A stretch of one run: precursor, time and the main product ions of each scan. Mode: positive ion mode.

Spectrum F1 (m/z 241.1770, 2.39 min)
54.9892,4
98.9751,100
128.0903,3
140.0023,60
158.9947,25
159.0323,13
180.9763,30
181.0259,11
182.0993,3
183.1025,2
200.0230,12
200.0565,14
223.9781,3

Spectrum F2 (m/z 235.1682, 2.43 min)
57.0690,2
98.9729,1
179.1019,12
179.1295,2
218.1082,9
235.1703,100

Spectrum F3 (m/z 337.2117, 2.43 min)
59.0623,100
216.9489,3
279.0915,8
337.2096,65

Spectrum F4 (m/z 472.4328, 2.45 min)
88.1154,7
101.1042,6
101.1103,2
102.1291,100
173.0901,5
199.0889,3
209.1168,5
413.2624,55
413.2809,31
414.2603,30
414.2776,14
431.2373,9
437.3494,10
455.3577,19
472.4309,86

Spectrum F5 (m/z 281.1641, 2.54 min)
121.0281,3
122.0323,3
123.0331,3
149.0232,55
150.0262,81
151.0282,100
205.0872,4
206.0901,9
207.0916,22
281.1647,35

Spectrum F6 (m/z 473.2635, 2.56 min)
59.0620,15
83.0655,2
88.1069,1
88.1149,1
301.1430,4
348.9529,1
350.9319,1
352.2578,2
410.8496,2
410.8839,2
410.9097,1
412.8759,3
413.2318,1
413.2642,34
414.2729,14
415.2778,7
429.0005,2
455.3849,2
456.0019,1
473.2613,100

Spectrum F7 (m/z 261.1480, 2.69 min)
98.9758,100
99.9788,16
140.0014,40
140.9627,3
141.0028,15
141.0692,11
142.0860,8
158.9958,15
159.0278,14
159.0341,18
159.9993,10
160.0368,45
200.0243,6
201.0376,13
220.1340,7

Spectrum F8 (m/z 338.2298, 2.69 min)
59.0619,100
60.0628,12
60.0834,27
149.0171,7
195.1508,3
205.0933,3
254.1906,3
256.2654,20
280.1027,3
296.1498,5
321.2517,4

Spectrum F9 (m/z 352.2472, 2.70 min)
74.0980,100
251.1350,4
279.0920,7
334.1862,6
335.1299,5
335.1829,6
335.2384,13

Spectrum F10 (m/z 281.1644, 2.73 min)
93.0373,2
121.0300,3
122.0316,4
149.0211,56
150.0264,86
151.0273,100
202.0673,2
206.0833,5
206.0955,5
207.0903,21

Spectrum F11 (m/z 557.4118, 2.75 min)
89.0595,6
133.0815,1
133.0873,5
177.1108,3
177.1163,1
199.1293,2
221.1411,1
265.1776,1
279.0870,1
313.3063,5
372.2422,5
436.7678,1
548.8975,27
555.6422,3
557.4110,100

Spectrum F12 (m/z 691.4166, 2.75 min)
301.1400,29
413.2664,100
691.4198,33

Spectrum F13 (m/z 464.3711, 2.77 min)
59.0637,3
73.0794,4
74.0980,88
88.1141,3
149.0236,4
161.1520,3
447.1073,6
447.3395,5
447.3618,6
464.3700,100

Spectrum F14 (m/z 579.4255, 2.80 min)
133.0852,3
177.1120,3
301.1395,100
570.9075,9
579.4255,47

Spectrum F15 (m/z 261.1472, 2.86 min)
98.9767,100
99.9819,19
140.0017,62
141.0079,14
141.0347,7
142.0826,7
158.9929,39
159.0314,20
159.9653,5
160.0029,35
160.0287,14
166.0741,5
200.0581,5
201.0287,32
202.1056,13
220.0585,6
226.1447,6
244.2115,9

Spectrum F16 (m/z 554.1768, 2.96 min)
207.0304,7
223.0630,20
266.9998,15
281.0514,17
297.0812,5
341.0216,2
355.0704,57
371.0997,100
445.1215,3
519.1364,6
537.1523,10
554.1758,31

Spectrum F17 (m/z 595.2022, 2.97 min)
59.0622,13
205.1677,2
256.9694,3
301.1346,2
317.1129,9
426.9966,2
443.8837,2
446.9160,1
475.0052,1
488.0657,3
491.0106,3
514.9824,1
535.1660,5
595.2042,100

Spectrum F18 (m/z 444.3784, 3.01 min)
59.0642,25
88.1123,1
102.1269,2
185.1153,7
310.2206,3
337.1816,1
349.3156,1
384.2926,3
385.1355,2
391.2743,3
409.3328,3
427.2760,5
427.3605,3
427.3759,6
444.3808,100

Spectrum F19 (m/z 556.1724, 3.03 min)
207.0316,8
209.0279,7
223.0605,14
224.0671,5
225.0603,12
267.0018,11
267.9992,5
268.9968,12
281.0499,9
282.0501,2
283.0518,16
297.0802,5
299.0834,4
355.0750,21
356.0718,19
357.0701,60
371.0979,35
371.2230,4
372.1005,21
373.0996,100
447.1138,3
521.1299,5
539.1229,2
539.1490,7
539.1684,5
556.1694,44

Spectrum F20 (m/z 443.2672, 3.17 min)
309.2091,84
323.2256,5
383.2447,12
443.2678,100

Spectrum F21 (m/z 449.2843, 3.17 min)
59.0629,100
104.9923,4
315.2301,3
367.2813,62
389.2644,10
449.2818,23

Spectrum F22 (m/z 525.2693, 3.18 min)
213.0050,4
391.2125,21
405.2221,5
465.2485,100
484.2324,3
525.2693,38

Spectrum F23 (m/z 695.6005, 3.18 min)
351.3086,100
580.5388,32
695.6015,41

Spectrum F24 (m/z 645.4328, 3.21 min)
301.1391,100
367.2790,12
645.4304,26

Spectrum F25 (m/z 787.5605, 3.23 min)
309.2087,17
327.2241,1
383.2397,4
383.2538,2
397.2933,4
401.2553,6
443.2643,68
475.2984,2
503.1953,1
635.4905,8
653.5025,5
667.5118,1
727.5447,29
787.5605,100

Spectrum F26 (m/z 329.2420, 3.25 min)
59.0627,1
59.0716,1
98.9849,14
102.1010,1
157.0870,1
167.1093,1
174.9927,10
176.9827,1
176.9883,3
183.0608,2
251.0027,7
252.9979,10
255.1234,2
269.0559,5
311.1282,1
311.2078,4
312.1834,1
312.3151,7
329.2432,100

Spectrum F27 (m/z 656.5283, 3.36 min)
89.0675,1
133.0869,2
177.1166,1
266.1708,4
282.9896,1
309.0370,2
309.0497,1
313.3154,3
357.3436,1
371.2256,1
397.2547,1
413.2749,1
415.2455,1
551.4498,1
591.3889,1
595.4719,1
621.4243,4
621.4847,1
625.4583,1
639.4418,3
639.4955,13
656.5329,100

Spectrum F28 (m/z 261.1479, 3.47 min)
54.9903,5
59.0641,4
98.9757,100
99.9803,25
102.9650,3
113.0684,2
140.0032,35
140.9630,7
141.0062,21
141.0392,3
156.0761,5
158.9977,45
159.0328,27
159.9964,15
160.0115,10
160.0381,30
178.1127,3
180.9783,4
200.0552,2
200.9642,4
201.0237,9
201.0667,39
208.0994,4
219.0920,3
220.0652,2
242.9379,5
242.9588,8
243.1415,11
244.1257,5

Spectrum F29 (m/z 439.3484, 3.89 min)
71.0868,4
89.0591,6
102.0644,5
117.0962,2
133.0845,11
155.0273,6
173.0431,5
177.1115,8
199.1271,3
221.1478,4
285.1704,6
296.1853,29
371.2220,4
379.1265,22
386.3071,4
397.3002,9
397.3087,4
398.3052,28
421.3150,4
422.3069,7
422.3282,14
430.8328,100
439.3496,73

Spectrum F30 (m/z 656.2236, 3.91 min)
266.1751,1
341.0194,2
355.0810,2
377.3014,2
413.2595,3
490.2021,2
591.3701,1
612.2758,1
619.9797,2
656.2291,100

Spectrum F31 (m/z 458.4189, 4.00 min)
88.1132,100
89.0567,3
121.0629,4
153.0189,13
165.0887,3
169.1998,3
171.0269,5
315.1683,3
315.1828,10
346.9298,11
381.3764,6
398.2922,19
405.3298,3
423.3141,27
423.3654,7
423.3959,5
441.3166,69
441.3924,7
458.4211,58

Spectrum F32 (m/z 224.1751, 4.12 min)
84.0802,5
84.0919,3
89.0614,1
91.0571,1
123.0522,10
138.9727,5
140.0808,10
141.0967,5
150.0241,5
163.9714,7
164.1155,7
165.0045,7
165.0498,4
165.0988,7
167.9949,4
182.0857,13
182.1256,15
207.1566,12
207.1732,4
224.1734,100

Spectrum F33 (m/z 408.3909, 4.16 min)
71.0878,3
113.1330,4
149.0230,100
167.0334,17
261.1490,4
279.1589,12
391.2831,81
408.3902,2

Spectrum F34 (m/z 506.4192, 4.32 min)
59.0647,1
88.0762,2
88.1116,60
116.1062,5
116.1416,5
377.1899,10
433.2283,2
433.2571,7
453.2173,3
471.2240,4
489.3094,20
489.3580,3
497.8725,2
506.4198,100

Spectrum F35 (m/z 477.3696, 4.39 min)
59.0625,36
86.0726,4
87.0925,1
88.1112,2
89.0599,1
111.0410,1
133.0845,1
149.0237,2
207.0308,1
271.1103,2
294.9009,1
301.1383,2
356.9380,1
391.2785,3
392.9972,1
404.2533,1
417.1732,2
436.3055,2
442.2652,1
442.3157,2
442.3409,1
460.2708,9
460.3083,2
475.8506,3
477.3662,100

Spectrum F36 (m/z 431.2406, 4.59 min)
59.0620,3
88.1163,3
153.0619,3
390.3544,2
431.2419,100

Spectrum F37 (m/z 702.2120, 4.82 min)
147.0645,1
207.0311,2
223.0632,9
266.9991,6
281.0503,11
297.0821,7
315.0921,2
341.0172,16
355.0689,36
371.0990,42
429.0880,28
445.1194,31
463.1312,1
503.1061,1
519.1353,3
651.1426,1
667.1741,11
685.1868,2
702.2108,100

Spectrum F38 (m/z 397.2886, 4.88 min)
59.0623,36
88.1160,12
118.1265,8
119.0282,21
119.0887,4
155.0325,31
173.0397,51
285.1652,61
337.2017,7
338.3307,7
338.3469,10
338.9625,4
352.3581,100

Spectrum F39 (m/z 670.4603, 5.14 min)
88.1107,3
119.0863,11
239.2387,9
369.2158,4
369.2291,3
385.2935,19
397.2474,3
413.2487,4
467.3747,6
481.3670,2
481.3938,11
495.4019,4
501.3538,23
519.3560,16
519.3788,18
519.4070,4
523.4043,2
523.4340,3
610.1852,2
610.2532,4
653.4432,100
670.4657,82

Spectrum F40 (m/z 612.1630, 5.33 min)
207.0322,8
223.0639,17
265.0226,7
267.0003,4
281.0504,82
297.0813,46
299.0600,10
355.0699,80
371.0986,10
373.0670,4
373.0822,9
415.0401,2
487.0645,8
505.0891,6
595.1354,22
612.1660,100

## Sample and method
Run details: material: lipid standard mixture; method: positive mode QTOF lipidomics; run type: standard
Title: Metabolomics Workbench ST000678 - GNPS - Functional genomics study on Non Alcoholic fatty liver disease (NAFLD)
